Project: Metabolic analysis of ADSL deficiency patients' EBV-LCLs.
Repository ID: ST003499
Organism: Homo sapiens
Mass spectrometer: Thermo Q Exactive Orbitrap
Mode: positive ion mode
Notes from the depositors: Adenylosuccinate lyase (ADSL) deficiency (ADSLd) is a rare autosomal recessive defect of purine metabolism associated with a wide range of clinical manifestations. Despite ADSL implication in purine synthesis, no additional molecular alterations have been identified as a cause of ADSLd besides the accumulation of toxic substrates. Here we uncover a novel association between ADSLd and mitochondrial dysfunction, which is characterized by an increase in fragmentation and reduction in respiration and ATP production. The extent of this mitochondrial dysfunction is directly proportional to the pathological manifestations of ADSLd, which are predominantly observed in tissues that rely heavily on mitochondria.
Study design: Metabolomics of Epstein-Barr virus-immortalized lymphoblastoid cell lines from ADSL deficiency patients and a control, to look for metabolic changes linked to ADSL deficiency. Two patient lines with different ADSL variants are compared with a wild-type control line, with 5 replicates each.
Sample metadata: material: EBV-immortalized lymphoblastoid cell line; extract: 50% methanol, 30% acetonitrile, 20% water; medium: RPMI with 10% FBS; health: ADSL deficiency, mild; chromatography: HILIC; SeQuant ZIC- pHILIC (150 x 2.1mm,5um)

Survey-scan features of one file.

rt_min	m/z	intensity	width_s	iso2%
2.52	292.202	9.8e4	12	-
2.52	275.258	9.6e4	25	-
2.52	336.181	9.3e4	6	-
2.52	350.255	9.3e4	8	-
2.52	520.333	9.3e4	11	-
2.52	520.509	9.2e4	8	-
2.52	130.123	9.2e4	19	-
2.52	177.055	8.7e4	14	-
2.52	199.181	7.7e4	16	-
2.54	400.244	6.2e5	35	-
2.54	193.144	5.4e5	52	-
2.54	394.353	4.4e5	95	-
2.54	249.135	4.1e5	50	-
2.54	388.254	3.4e5	59	-
2.54	424.363	3.2e5	61	-
2.54	350.326	3.0e5	36	-
2.54	151.033	3.0e5	6	-
2.54	205.108	2.8e5	17	-
2.54	383.218	2.6e5	20	-
2.54	271.166	2.5e5	26	-
2.54	237.911	2.4e5	14	-
2.54	526.431	2.3e5	29	-
2.54	380.337	2.3e5	50	-
2.54	364.342	2.1e5	50	-
2.54	198.185	1.9e5	29	-
2.54	264.159	1.5e5	39	-
2.54	780.634	1.5e5	20	-
2.54	512.416	1.3e5	54	-
2.54	251.176	1.3e5	29	-
2.54	286.201	1.2e5	34	-
2.54	190.111	1.2e5	7	-
2.54	309.228	1.2e5	11	-
2.54	151.087	1.1e5	15	-
2.54	391.270	9.7e4	6	-
2.54	209.092	9.3e4	34	-
2.54	221.138	8.6e4	16	-
2.54	152.082	7.7e4	5	-
2.56	190.098	7.6e5	9	-
2.56	100.076	7.5e5	45	-
2.56	151.123	6.5e5	214	-
2.56	313.176	5.6e5	15	-
2.56	256.166	5.0e5	11	-
2.56	270.181	4.8e5	9	-
2.56	244.191	3.7e5	9	-
2.56	466.329	3.6e5	6	-
2.56	123.092	3.4e5	24	-
2.56	193.134	3.1e5	16	-
2.56	240.171	3.1e5	11	-
2.56	295.166	3.0e5	15	-
2.56	452.395	3.0e5	25	-
2.56	272.150	2.7e5	19	-
2.56	191.082	2.5e5	9	-
2.56	226.180	2.4e5	10	-
2.56	208.119	2.2e5	6	-
2.56	338.161	2.0e5	10	-
2.56	337.177	1.9e5	11	-
2.56	191.093	1.8e5	19	-
2.56	273.134	1.7e5	16	-
2.56	330.203	1.6e5	7	-
2.56	439.382	1.6e5	39	-
2.56	147.055	1.6e5	6	-
2.56	251.139	1.3e5	6	-
2.56	272.258	1.2e5	7	-
2.56	221.170	1.2e5	22	-
2.56	314.160	1.1e5	19	-
2.56	300.181	1.0e5	10	-
2.56	169.134	1.0e5	58	-
2.56	232.108	1.0e5	18	-
2.56	537.166	8.6e4	82	-
2.56	238.144	8.6e4	7	-
2.58	122.097	8.9e5	5	-
2.58	522.356	6.3e5	5	-
2.58	214.253	6.2e5	6	-
2.58	127.087	5.5e5	6	-
2.58	438.298	4.9e5	5	-
2.58	314.181	4.5e5	5	-
2.58	97.040	4.4e5	147	-
2.58	371.327	4.1e5	5	-
2.58	237.123	3.9e5	5	-
2.58	252.159	3.7e5	5	-
2.58	302.305	3.4e5	5	-
2.58	134.081	3.2e5	13	-
2.58	96.044	2.9e5	6	-
2.58	184.133	2.7e5	6	-
2.58	248.164	2.7e5	5	-
2.58	154.086	2.5e5	9	-
2.58	351.285	2.4e5	5	-
2.58	198.149	2.3e5	4	-
2.58	244.118	2.3e5	10	-
2.58	262.144	2.2e5	7	-
2.58	242.139	2.1e5	6	-
2.58	242.284	2.1e5	5	-
2.58	187.144	2.1e5	7	-
2.58	216.159	1.8e5	6	-
2.58	112.076	1.8e5	10	-
2.58	256.154	1.7e5	11	-
2.58	155.118	1.7e5	9	-
2.58	610.184	1.6e5	41	-
2.58	312.193	1.6e5	10	-
2.58	95.024	1.6e5	15	-
